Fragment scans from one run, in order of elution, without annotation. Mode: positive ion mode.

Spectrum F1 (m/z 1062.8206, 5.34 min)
ProductMz|Int.
184.0733|17.4
540.4732|7.1
664.4646|15.0
701.5563|100.0
702.5693|12.3
712.5420|2.4
723.5397|87.6
724.5433|13.4
1045.6857|5.0
1062.8156|85.6

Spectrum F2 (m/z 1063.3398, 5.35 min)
ProductMz|Int.
184.0727|24.8
185.0736|2.1
518.4881|2.3
540.4687|7.1
541.4846|3.3
664.4658|16.4
665.4692|7.5
701.5596|100.0
702.5591|60.2
703.5662|7.1
713.0541|2.9
723.5397|82.3
724.5409|44.2
725.5387|5.9
847.5321|2.3

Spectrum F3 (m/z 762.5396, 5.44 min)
ProductMz|Int.
184.0733|36.8
337.2738|4.8
452.3162|2.4
550.2937|11.7
577.5125|4.6
621.4866|100.0
704.5208|22.9

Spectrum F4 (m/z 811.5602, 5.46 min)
ProductMz|Int.
341.3051|4.6
342.3065|4.3
625.5164|11.0
626.5203|100.0
670.4903|3.3

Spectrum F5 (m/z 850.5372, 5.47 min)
ProductMz|Int.
184.0736|3.4
625.5261|0.9
645.4893|1.0
667.4661|12.8
752.6262|0.5
763.4360|0.9
791.4566|11.3
792.5795|0.7
792.6058|0.7
832.5811|4.3
850.5372|100.0

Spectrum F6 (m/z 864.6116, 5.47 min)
ProductMz|Int.
184.0734|11.5
586.5264|2.3
587.5277|9.1
805.5557|6.4
806.5602|100.0
846.6078|2.6
847.5502|5.2

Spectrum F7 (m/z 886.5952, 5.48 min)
ProductMz|Int.
184.0732|10.5
701.5497|5.4
828.5483|100.0
886.5869|58.6

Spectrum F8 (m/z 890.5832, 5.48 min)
ProductMz|Int.
327.2899|6.0
613.5193|100.0
832.5793|5.3
873.5272|9.3
873.5612|10.5
890.5811|40.9

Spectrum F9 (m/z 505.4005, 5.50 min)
ProductMz|Int.
59.0631|17.3
114.0969|1.5
404.2162|1.0
445.3492|3.0
487.3961|2.1
505.4004|100.0

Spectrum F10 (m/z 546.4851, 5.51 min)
ProductMz|Int.
83.0884|12.7
97.0985|2.4
100.1140|100.0
133.0796|8.5
221.1406|16.5
361.2759|2.3
403.2236|2.5
413.8012|7.5
447.3552|7.8
487.2797|7.2
511.3461|5.6
528.3416|8.5
528.4243|11.3
529.2000|23.6
529.3693|28.3

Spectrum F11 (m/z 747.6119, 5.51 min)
ProductMz|Int.
184.0733|27.5
689.5553|100.0

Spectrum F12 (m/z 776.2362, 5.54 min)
ProductMz|Int.
184.0732|44.6
223.0644|8.3
267.0081|11.5
281.0534|19.8
297.0890|10.7
341.0155|12.6
355.0670|47.3
371.1013|48.5
385.2586|7.2
415.0379|5.6
429.0832|23.0
445.1190|14.9
501.4781|4.1
503.0934|9.3
503.1124|7.2
503.1272|4.6
519.1266|7.3
575.4938|4.4
590.5259|10.1
591.3425|8.4
591.5145|12.3
593.4522|33.4
601.5219|3.9
603.5149|3.4
635.4882|14.8
645.4639|3.5
689.5513|55.9
717.4337|9.1
717.4604|11.7
724.5366|6.2
725.5311|5.6
730.5345|8.1
741.1901|21.2
754.5562|3.8
758.5662|7.6
776.2325|100.0

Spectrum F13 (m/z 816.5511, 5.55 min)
ProductMz|Int.
184.0733|13.8
425.3512|0.7
487.3106|0.5
599.5031|8.0
625.5112|0.6
627.5322|22.4
633.4902|0.6
757.4276|1.8
758.5610|4.5
758.6078|0.5
798.5474|1.5
799.5410|2.7
804.5324|0.5
804.5490|1.1
805.5762|0.7
816.5475|100.0

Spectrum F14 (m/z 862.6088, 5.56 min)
ProductMz|Int.
184.0732|14.4
264.2698|6.7
502.4982|3.4
520.5081|19.2
538.5190|3.5
682.5609|9.0
700.5685|3.3
804.5520|100.0
844.6116|25.2
862.6052|64.4

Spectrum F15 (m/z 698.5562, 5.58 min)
ProductMz|Int.
250.2533|2.9
262.2518|40.4
280.2617|4.6
488.4780|2.2
500.4783|12.4
502.5016|2.6
518.4901|44.2
536.5018|6.5
680.5413|100.0
698.5522|47.0

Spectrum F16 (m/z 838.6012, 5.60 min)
ProductMz|Int.
184.0726|38.1
578.5187|3.7
653.5403|7.3
697.5015|16.6
780.5480|100.0
820.5996|2.0

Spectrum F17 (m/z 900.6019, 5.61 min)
ProductMz|Int.
695.5002|4.9
717.4763|100.0
841.4705|79.5

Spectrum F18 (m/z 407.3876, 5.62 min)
ProductMz|Int.
57.0742|7.9
59.0684|4.6
95.0921|4.4
109.1026|6.2
120.0768|3.3
149.0200|5.5
155.1061|5.6
179.1475|4.0
196.1139|8.4
197.1589|4.2
252.2072|4.7
306.1844|2.6
390.3468|11.8
407.3922|100.0

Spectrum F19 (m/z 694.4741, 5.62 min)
ProductMz|Int.
81.0694|1.6
129.0652|1.6
184.0777|4.8
185.0724|1.9
185.0823|1.6
185.1371|4.2
186.0725|1.6
199.1576|1.3
238.2513|6.1
251.2320|2.3
313.2647|1.7
336.2318|24.5
359.2582|47.7
410.2607|1.4
482.2487|1.6
551.5029|1.1
553.4622|15.6
553.5195|5.5
579.5323|31.5
676.4674|4.3
694.4821|100.0

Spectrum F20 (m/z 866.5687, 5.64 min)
ProductMz|Int.
184.0731|14.3
246.0907|1.0
385.2798|0.7
589.5240|1.3
649.5098|4.7
681.5883|0.9
779.5280|0.7
779.5462|0.7
788.5464|0.8
790.5656|3.0
806.5247|1.2
806.5567|1.6
808.5804|33.1
831.5554|1.3
848.5587|0.7
848.5841|1.6
848.6165|1.8
863.7770|1.4
866.5700|100.0

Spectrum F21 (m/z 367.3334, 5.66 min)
ProductMz|Int.
81.0724|8.9
88.1094|14.6
89.1136|1.0
89.1229|2.9
121.1040|8.6
129.0740|3.5
131.0844|3.6
145.1026|2.5
147.1182|3.8
159.1106|9.2
161.1290|5.3
199.1550|5.9
225.1113|4.7
266.1764|5.1
280.1660|8.7
284.1358|5.3
307.1375|1.8
367.3323|100.0

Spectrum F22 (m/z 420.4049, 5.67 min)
ProductMz|Int.
57.0719|7.9
71.0868|15.9
76.0420|9.9
77.0227|4.9
77.0271|4.4
85.0974|2.9
87.0669|2.9
88.1118|2.9
100.0899|6.2
118.0882|11.9
119.0721|4.5
141.1652|3.7
149.0222|16.8
225.2530|3.0
225.2612|9.3
265.2618|6.8
284.9584|7.0
294.1777|8.0
297.0067|5.4
300.2890|61.2
300.3110|2.7
301.2743|40.1
312.9985|45.6
325.0387|31.6
337.2280|5.7
342.3335|26.7
343.0504|11.6
343.3195|38.8
355.0838|5.9
360.3477|100.0
367.3301|16.0
385.2981|4.1
385.3313|4.1
385.3694|10.2
420.4015|11.7

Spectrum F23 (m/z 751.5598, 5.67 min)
ProductMz|Int.
184.0739|37.9
185.0760|5.5
325.2695|3.4
326.2834|2.6
494.2697|3.2
551.5000|5.9
554.5086|5.9
572.5314|9.7
577.5155|11.7
578.5181|18.5
579.5213|78.3
597.4835|2.3
609.4715|4.7
609.5286|5.3
610.4871|100.0
621.4903|2.4
625.5347|3.4
693.5284|15.0
693.5658|3.1
733.4980|2.6
734.5063|4.2
734.5619|4.5

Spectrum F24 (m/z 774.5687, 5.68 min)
ProductMz|Int.
184.0731|39.0
385.2729|2.1
392.2921|3.3
589.5146|33.6
599.4812|2.1
599.5020|8.5
601.5134|100.0
633.4792|48.1
633.5156|2.8
716.5692|5.4
757.5326|14.6

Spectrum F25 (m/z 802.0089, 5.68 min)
ProductMz|Int.
146.9814|9.4
162.9444|6.6
184.0737|90.5
219.1720|19.0
367.2002|9.9
602.5259|9.5
619.4678|44.8
619.5004|6.4
661.5035|3.3
683.4579|6.7
730.5423|7.0
743.4487|100.0
756.5252|10.6
781.5435|68.3
782.5535|3.6

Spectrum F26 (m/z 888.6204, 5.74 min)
ProductMz|Int.
184.0725|10.1
341.3078|3.1
342.3067|2.6
627.5345|9.8
628.5356|55.7
830.5652|100.0

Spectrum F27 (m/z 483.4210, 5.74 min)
ProductMz|Int.
81.0761|1.4
123.1137|1.7
135.1188|13.7
149.1257|3.8
201.1622|11.2
211.1728|9.1
427.3651|9.8
465.4298|17.0
483.4152|100.0

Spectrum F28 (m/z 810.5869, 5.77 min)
ProductMz|Int.
184.0729|11.3
185.0762|1.6
339.2854|1.1
341.3038|3.0
625.5158|39.9
669.4870|1.8
669.5295|1.6
792.5557|1.1
810.5858|100.0

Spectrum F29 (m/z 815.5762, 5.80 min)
ProductMz|Int.
184.0726|11.2
185.0747|1.6
341.3048|1.6
342.3062|2.3
343.3113|1.9
627.5295|1.5
628.5366|15.0
629.5367|13.2
630.5416|44.4
674.5096|3.8
757.5546|4.6
815.5643|100.0

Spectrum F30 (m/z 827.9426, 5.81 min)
ProductMz|Int.
86.0640|3.7
184.0718|100.0
185.0776|31.0
599.4892|2.4
627.4860|2.5
627.5384|20.0
628.5461|7.5
644.4849|25.3
645.4764|5.1
653.5518|10.2
768.4684|16.6
769.4508|2.8
807.5399|7.1
807.6139|17.0
808.5280|11.4
808.5807|21.3
809.5939|17.0

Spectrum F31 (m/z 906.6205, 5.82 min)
ProductMz|Int.
341.3064|2.7
627.5361|12.0
628.5392|19.0
629.5424|100.0
764.5569|3.3
888.6054|2.5
889.5619|14.7

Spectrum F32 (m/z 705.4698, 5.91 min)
ProductMz|Int.
124.9998|3.6
184.0730|100.0
185.0759|38.6
186.0773|17.3
687.5665|6.3
703.3277|3.5

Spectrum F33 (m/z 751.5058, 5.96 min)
ProductMz|Int.
184.0739|14.5
185.0726|3.0
390.2817|3.8
568.5070|7.5
577.5278|2.3
578.5207|55.3
582.4927|8.7
609.4875|5.2
610.4894|100.0
734.5421|8.7

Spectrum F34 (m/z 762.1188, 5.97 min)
ProductMz|Int.
184.0725|36.3
185.0775|3.1
502.3096|2.3
577.4984|6.0
577.5250|6.2
620.4704|3.4
621.4861|100.0
703.4642|4.8
703.5687|29.5
704.5762|36.0
719.4586|6.9

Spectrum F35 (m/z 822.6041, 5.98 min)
ProductMz|Int.
184.0732|18.1
623.4996|1.2
681.5193|2.0
764.5554|29.1
806.5682|0.6
819.9559|0.6
822.5964|100.0

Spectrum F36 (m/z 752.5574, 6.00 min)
ProductMz|Int.
184.0727|21.6
313.2822|0.6
325.2726|1.0
385.2702|0.8
569.4993|1.2
597.4881|5.5
609.5214|9.2
611.4979|13.6
735.5378|3.0
750.1498|0.6
752.5525|100.0

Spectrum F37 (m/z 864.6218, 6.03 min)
ProductMz|Int.
184.0720|13.4
806.5652|100.0

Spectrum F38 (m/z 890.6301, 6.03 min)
ProductMz|Int.
184.0718|9.9
613.5527|3.8
630.5571|2.4
790.5677|5.3
806.5742|2.7
807.5687|29.8
832.5780|100.0
890.6250|33.1

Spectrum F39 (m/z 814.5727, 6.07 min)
ProductMz|Int.
124.9996|0.7
184.0725|21.1
504.3399|0.6
550.3269|1.1
627.5279|0.6
628.5320|0.5
629.5459|20.0
673.5156|22.7
756.5510|0.5
806.5651|4.9
811.9667|1.1
814.5649|100.0

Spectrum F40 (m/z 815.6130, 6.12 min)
ProductMz|Int.
184.0734|26.2
185.0766|2.5
630.5510|6.2
674.5190|5.9
806.5668|99.2
807.5705|100.0
808.5714|13.3

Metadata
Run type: pooled QC
Title: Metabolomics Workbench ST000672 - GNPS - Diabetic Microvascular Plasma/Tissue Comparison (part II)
